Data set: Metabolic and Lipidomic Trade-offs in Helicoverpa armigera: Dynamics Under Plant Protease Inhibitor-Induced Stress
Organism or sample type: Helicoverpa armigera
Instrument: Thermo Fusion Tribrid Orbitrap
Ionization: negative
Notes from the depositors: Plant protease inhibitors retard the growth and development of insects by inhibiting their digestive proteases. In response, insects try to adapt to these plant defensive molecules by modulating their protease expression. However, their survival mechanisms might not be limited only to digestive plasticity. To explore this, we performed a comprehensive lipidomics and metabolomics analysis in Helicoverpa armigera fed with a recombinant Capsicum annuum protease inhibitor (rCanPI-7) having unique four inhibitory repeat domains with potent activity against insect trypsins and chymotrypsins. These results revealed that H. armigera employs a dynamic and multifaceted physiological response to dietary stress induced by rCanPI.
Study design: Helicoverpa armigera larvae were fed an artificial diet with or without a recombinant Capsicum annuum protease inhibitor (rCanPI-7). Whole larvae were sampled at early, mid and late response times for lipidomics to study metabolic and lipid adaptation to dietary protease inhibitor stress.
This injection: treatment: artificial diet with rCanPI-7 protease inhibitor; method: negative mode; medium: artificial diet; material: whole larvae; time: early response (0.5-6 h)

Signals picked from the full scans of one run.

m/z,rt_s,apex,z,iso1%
837.3894,570,1.1e4,-,-
405.2028,570,1.0e4,-,-
905.3761,570,9.2e3,-,-
707.5584,571,7.5e4,1,46
796.5131,571,4.7e4,1,41
752.4484,571,2.2e4,-,-
696.4608,571,1.5e4,-,-
820.4354,571,1.4e4,-,-
727.4875,571,1.2e4,-,-
1057.4563,571,1.1e4,-,-
775.5465,571,1.0e4,-,-
733.5740,571,9.9e3,-,-
659.5005,573,6.7e4,1,50
809.4882,573,2.8e4,-,-
806.4981,573,2.4e4,-,-
557.4574,575,6.7e4,-,-
811.4742,575,5.4e4,1,47
837.4897,575,4.7e4,1,50
423.3090,575,3.4e4,-,-
756.4822,575,3.1e4,1,45
879.4619,575,3.0e4,1,52
850.4854,575,2.7e4,1,46
905.4772,575,2.7e4,1,56
1135.7076,575,2.4e4,1,93
947.4496,575,2.2e4,-,-
762.5654,575,2.1e4,1,37
973.4639,575,2.1e4,1,50
552.4624,575,2.1e4,-,-
655.4218,575,1.9e4,-,-
1015.4367,575,1.8e4,-,-
789.4607,575,1.5e4,1,53
692.4742,575,1.4e4,-,-
908.4878,575,1.3e4,-,-
643.5313,575,1.0e4,-,-
947.3966,575,9.7e3,-,-
766.5026,577,4.5e4,1,41
381.3371,577,4.4e4,1,31
747.5291,577,2.4e4,1,35
740.4874,577,2.1e4,-,-
1133.6924,577,2.0e4,1,62
617.4404,577,1.9e4,-,-
665.4548,577,1.9e4,-,-
828.5769,577,1.5e4,1,46
491.2963,577,1.3e4,-,-
976.4746,577,9.7e3,-,-
685.4278,577,8.9e3,-,-
797.4908,579,7.1e4,1,44
865.4781,579,5.2e4,1,47
537.4523,579,4.1e4,1,34
933.4654,579,3.2e4,1,50
1001.4530,579,2.2e4,-,-
840.5004,579,1.8e4,-,-
719.4734,579,1.5e4,-,-
697.4933,579,1.4e4,-,-
345.1040,579,1.2e4,-,-
891.4940,580,9.2e4,1,58
551.3741,580,6.7e4,1,38
521.4209,580,5.9e4,1,37
780.5183,580,5.9e4,1,48
745.4919,580,5.1e4,-,-
723.5088,580,3.4e4,1,54
784.5043,580,2.9e4,-,-
1095.4553,580,2.9e4,1,45
813.4787,580,2.8e4,1,46
868.5351,580,2.5e4,1,39
663.4826,580,2.4e4,1,46
881.4664,580,1.9e4,1,54
1163.4431,580,1.8e4,1,56
379.2684,580,1.6e4,-,-
949.4536,580,1.5e4,-,-
299.0986,580,1.4e4,-,-
787.4622,580,1.3e4,-,-
1137.4277,580,1.2e4,-,-
253.1444,580,1.1e4,-,-
567.4267,580,9.1e3,-,-
547.4367,582,5.0e4,1,40
959.4811,582,4.6e4,1,64
1027.4683,582,4.3e4,1,45
778.4640,582,3.9e4,1,40
828.4807,582,2.8e4,1,44
558.4610,582,2.8e4,1,24
846.4514,582,2.2e4,1,59
896.4678,582,1.8e4,1,60
914.4382,582,1.7e4,-,-
587.4318,582,1.7e4,-,-
866.5162,584,7.0e4,1,41
446.3763,584,6.6e4,-,-
563.4682,584,3.4e4,1,27
934.5032,584,3.4e4,1,56
916.5320,584,3.2e4,1,58
625.4241,584,3.0e4,-,-
807.5032,584,2.9e4,1,62
519.4054,584,2.8e4,1,40
743.5333,584,2.5e4,-,-
1002.4909,584,2.3e4,1,44
709.4278,584,2.1e4,-,-
984.5193,584,1.8e4,1,59
731.4876,584,1.8e4,-,-
651.3548,584,1.7e4,-,-
1070.4779,584,1.2e4,-,-
744.5254,584,1.2e4,1,65
593.4423,584,9.8e3,-,-
845.5184,586,6.9e4,1,54
635.4526,586,3.0e4,1,49
760.5130,586,1.8e4,-,-
614.5000,586,1.6e4,-,-
567.3724,586,1.5e4,-,-
669.4853,586,1.3e4,-,-
495.4055,586,9.4e3,-,-
794.4512,588,7.6e4,1,41
699.4691,588,7.3e4,1,41
862.4382,588,5.6e4,1,53
1076.4293,588,5.4e4,1,52
736.5321,588,4.4e4,1,41
930.4259,588,4.1e4,1,42
767.4571,588,3.3e4,-,-
1144.4161,588,3.3e4,1,48
525.4523,588,2.7e4,-,-
998.4134,588,2.4e4,-,-
835.4436,588,2.0e4,-,-
820.4545,588,1.5e4,-,-
821.4724,588,1.5e4,-,-
673.5272,588,1.2e4,-,-
311.2954,588,1.2e4,-,-
888.4414,588,9.9e3,-,-
934.4369,588,9.2e3,-,-
622.5137,588,8.9e3,-,-
641.4400,589,5.5e4,1,38
699.5424,589,5.4e4,1,44
526.4470,589,3.9e4,1,35
737.4555,589,2.9e4,-,-
609.4290,589,2.6e4,-,-
866.4507,589,1.3e4,-,-
710.4306,589,1.2e4,-,-
799.4934,589,1.1e4,-,-
918.5353,591,1.6e4,-,-
824.4993,593,5.1e4,1,52
597.5109,593,1.0e4,-,-
824.4861,595,1.5e4,-,-
732.5212,595,1.3e4,-,-
637.5162,597,9.2e4,1,39
643.4824,597,3.9e4,1,36
716.5322,597,3.3e4,1,32
568.4573,597,2.8e4,1,35
764.5216,597,1.9e4,-,-
725.5573,597,1.8e4,1,56
944.5502,597,1.7e4,1,74
206.1359,597,1.7e4,-,-
777.4934,597,1.2e4,-,-
1086.4662,597,1.2e4,1,57
909.5217,597,1.1e4,-,-
705.5038,598,1.4e4,-,-
597.4997,598,1.3e4,-,-
709.4817,600,7.6e4,-,-
816.5134,600,3.5e4,1,58
841.5339,600,1.8e4,1,59
908.5050,600,1.3e4,-,-
954.5020,600,1.2e4,-,-
843.4296,600,1.0e4,-,-
1022.4893,600,9.2e3,1,53
1096.4941,602,6.3e4,1,61
855.5090,602,6.3e4,1,53
882.5032,602,6.0e4,1,54
772.5133,602,5.8e4,-,-
1164.4815,602,3.9e4,1,43
950.4907,602,3.6e4,1,51
820.5721,602,3.2e4,1,46
660.4612,602,2.3e4,-,-
653.5001,602,2.2e4,1,38
709.5056,602,2.1e4,-,-
1018.4783,602,2.0e4,1,61
661.4936,602,1.8e4,-,-
991.4836,602,1.4e4,-,-
695.4660,604,8.5e4,1,48
969.4934,604,3.5e4,1,56
1189.7560,604,2.6e4,1,77
741.4806,604,1.8e4,-,-
1037.4808,604,1.6e4,1,70
1019.5083,604,1.1e4,-,-
689.4787,604,1.0e4,-,-
652.4559,604,9.4e3,-,-
724.4925,606,7.2e4,1,43
951.5218,606,3.2e4,1,46
687.4440,606,3.1e4,1,41
675.5319,606,3.0e4,1,40
749.5446,606,2.9e4,1,61
719.4877,606,2.5e4,-,-
669.4508,606,2.5e4,1,36
716.5240,606,2.0e4,-,-
766.4644,606,1.8e4,-,-
621.5099,606,1.8e4,-,-
903.5123,606,1.8e4,-,-
900.5608,606,1.8e4,1,52
535.4368,606,1.7e4,1,37
792.4799,606,1.3e4,-,-
1105.4677,606,1.3e4,-,-
763.4536,606,1.1e4,-,-
809.4678,606,9.5e3,-,-
881.4777,608,6.5e4,1,45
633.4984,608,6.3e4,1,40
679.5157,608,5.2e4,1,38
754.4643,608,4.5e4,1,48
949.4650,608,3.9e4,1,39
846.5869,608,3.6e4,1,50
1191.7708,608,3.3e4,1,83
597.3830,608,2.2e4,1,42
822.4525,608,2.0e4,1,46
731.5193,608,1.7e4,-,-
1017.4527,608,1.6e4,-,-
669.4867,608,1.5e4,1,49
755.4314,608,1.2e4,1,62
890.4394,608,1.2e4,-,-
948.5203,608,1.1e4,-,-
880.5323,609,3.1e4,1,46
587.4449,609,2.5e4,1,41
757.5375,609,2.2e4,-,-
811.5138,609,2.0e4,-,-
965.5080,609,1.5e4,-,-
703.4304,609,1.3e4,-,-
803.4618,609,1.2e4,-,-
405.2030,609,1.2e4,-,-
890.5330,609,1.1e4,-,-
725.5236,609,9.9e3,-,-
995.5092,611,8.7e4,1,52
745.5495,611,7.5e4,-,-
829.5324,611,7.0e4,1,44
1063.4966,611,5.3e4,1,48
781.4466,611,5.0e4,1,33
742.5033,611,3.8e4,1,41
844.5355,611,3.1e4,1,39
1131.4844,611,3.1e4,1,49
897.5203,611,3.1e4,-,-
528.4637,611,2.4e4,-,-
635.4420,611,2.1e4,-,-
849.4344,611,2.0e4,1,60
917.4936,611,1.8e4,1,72
886.5527,611,1.6e4,-,-
985.4803,611,1.5e4,-,-
751.5154,611,1.4e4,-,-
437.3248,611,1.3e4,-,-
826.4868,611,1.2e4,-,-
917.4218,611,1.2e4,-,-
694.4908,611,1.2e4,-,-
907.4934,611,1.1e4,-,-
1199.4720,611,1.1e4,-,-
791.4771,611,1.0e4,-,-
1085.4390,611,9.8e3,-,-
753.5186,611,9.7e3,-,-
388.1177,611,9.5e3,-,-
539.4683,611,9.4e3,-,-
238.9316,611,9.4e3,-,-
662.4620,611,9.1e3,-,-
742.5392,613,7.9e4,1,39
756.5190,613,6.0e4,1,30
852.5015,613,5.3e4,1,49
826.5283,613,3.5e4,1,49
854.5179,613,3.3e4,-,-
839.5059,613,3.0e4,1,56
455.1018,613,1.7e4,-,-
561.4524,613,1.6e4,-,-
689.5134,613,1.5e4,-,-
667.4712,613,1.5e4,1,63
510.8812,613,1.4e4,-,-
577.4509,613,1.0e4,-,-
819.5049,613,8.9e3,-,-
316.9477,615,9.2e4,-,-
384.9353,615,7.1e4,-,-
452.9227,615,6.1e4,-,-
978.4914,615,5.1e4,-,-
248.9604,615,4.4e4,-,-
768.5191,615,4.2e4,1,55
840.5397,615,3.0e4,-,-
588.8977,615,2.5e4,-,-
306.9190,615,1.6e4,-,-
598.5048,615,1.5e4,-,-
442.8941,615,1.4e4,-,-
656.8855,615,1.3e4,-,-
782.5347,617,7.7e4,1,46
870.5504,617,6.2e4,1,48
645.4530,617,5.8e4,1,44
720.4982,617,4.8e4,1,41
520.9103,617,4.7e4,-,-
525.4529,617,3.3e4,-,-
764.5001,617,2.8e4,-,-
916.4552,617,2.6e4,1,58
1046.4794,617,2.5e4,-,-
635.4236,617,2.2e4,-,-
789.5391,617,1.9e4,-,-
832.4871,617,1.6e4,-,-
597.4747,617,1.5e4,-,-
374.9065,617,1.5e4,-,-
922.5044,617,1.4e4,-,-
787.5629,617,1.1e4,-,-
655.5157,617,1.0e4,-,-
570.4745,618,7.7e4,1,39
725.4862,618,4.3e4,1,44
614.5003,618,3.2e4,-,-
1010.4582,618,2.7e4,-,-
582.4742,618,2.6e4,-,-
395.3532,618,2.1e4,1,33
617.4408,618,1.2e4,-,-
624.4938,618,1.1e4,-,-
848.4676,620,8.1e4,1,49
942.4701,620,6.3e4,-,-
552.4628,622,7.9e4,-,-
796.4681,622,5.1e4,-,-
540.4638,622,4.1e4,1,36
640.4800,622,4.0e4,-,-
770.4533,622,1.8e4,-,-
681.5340,622,1.7e4,-,-
473.4220,622,8.9e3,-,-
850.5613,625,7.7e4,1,47
687.5101,627,2.7e4,1,60
206.7670,629,4.7e4,-,-
743.5504,629,1.5e4,-,-
739.4957,631,5.9e4,-,-
827.4898,631,4.5e4,1,36
565.4850,631,4.3e4,1,39
206.6441,631,4.0e4,-,-
206.8900,631,3.9e4,-,-
685.4854,631,2.2e4,-,-
206.8930,631,1.9e4,-,-
759.5187,631,1.6e4,-,-
856.5720,631,1.4e4,-,-
766.5394,632,5.7e4,1,55
826.4823,632,3.7e4,1,54
910.5227,632,2.5e4,1,53
826.4555,632,2.2e4,1,52
800.5133,632,1.5e4,1,73
873.5490,632,1.1e4,-,-
827.6218,634,4.7e4,-,-
833.6697,634,4.0e4,1,44
819.5553,634,3.8e4,-,-
597.4760,634,2.4e4,1,36
911.5683,634,1.5e4,-,-
559.4740,634,1.2e4,-,-
946.5708,634,1.2e4,-,-
870.5903,634,1.1e4,-,-
957.5233,634,1.0e4,-,-
869.5713,634,1.0e4,-,-
773.5184,634,1.0e4,-,-
762.5303,634,9.3e3,-,-
623.4914,636,8.9e4,1,50
772.5593,636,4.5e4,1,61
711.4999,636,3.7e4,-,-
760.5609,636,3.7e4,1,44
1173.7627,636,2.7e4,-,-
845.5539,636,2.1e4,-,-
790.5167,636,1.9e4,1,54
617.4789,636,1.3e4,-,-
721.5023,638,2.1e4,-,-
728.5177,638,1.9e4,-,-
826.7349,638,1.2e4,-,-
648.5185,638,9.0e3,-,-
671.4673,640,5.9e4,1,42
956.5175,640,1.9e4,-,-
542.4807,640,9.6e3,-,-
813.5417,641,6.9e4,1,55
697.4830,641,6.5e4,1,40
843.5490,641,4.0e4,1,47
677.5250,641,2.8e4,1,45
902.5790,641,1.5e4,-,-
735.5270,641,1.3e4,-,-
662.4784,641,1.3e4,-,-
894.5086,641,1.2e4,-,-
663.4844,641,1.0e4,-,-
932.5493,641,9.1e3,-,-
884.5191,643,5.7e4,1,54
861.5025,643,2.7e4,1,43
647.5158,643,2.1e4,-,-
894.4984,643,1.7e4,1,37
891.5464,643,1.1e4,-,-
856.5332,645,5.6e4,1,61
1175.7770,645,5.1e4,1,92
771.5684,645,3.0e4,-,-
936.5207,645,2.4e4,-,-
572.4903,645,1.6e4,-,-
978.5107,645,1.1e4,-,-
831.5465,645,1.1e4,-,-
852.5769,647,9.0e4,1,51
846.5521,647,3.3e4,1,49
931.5441,647,3.3e4,-,-
659.4822,647,2.9e4,-,-
451.3409,647,2.4e4,-,-
952.5080,647,2.1e4,1,50
593.4909,647,1.7e4,-,-
598.5071,647,1.6e4,-,-
508.4741,647,1.1e4,-,-
862.4879,647,8.9e3,-,-
584.4900,648,8.5e4,1,36
1030.5239,648,7.0e4,1,62
550.4847,648,6.8e4,1,39
571.4696,648,4.8e4,-,-
696.4981,648,4.0e4,1,51
794.4968,648,3.8e4,-,-
795.4879,648,3.5e4,-,-
997.5255,648,3.3e4,-,-
647.4886,648,3.2e4,1,61
735.5679,648,2.6e4,-,-
668.4568,648,2.4e4,-,-
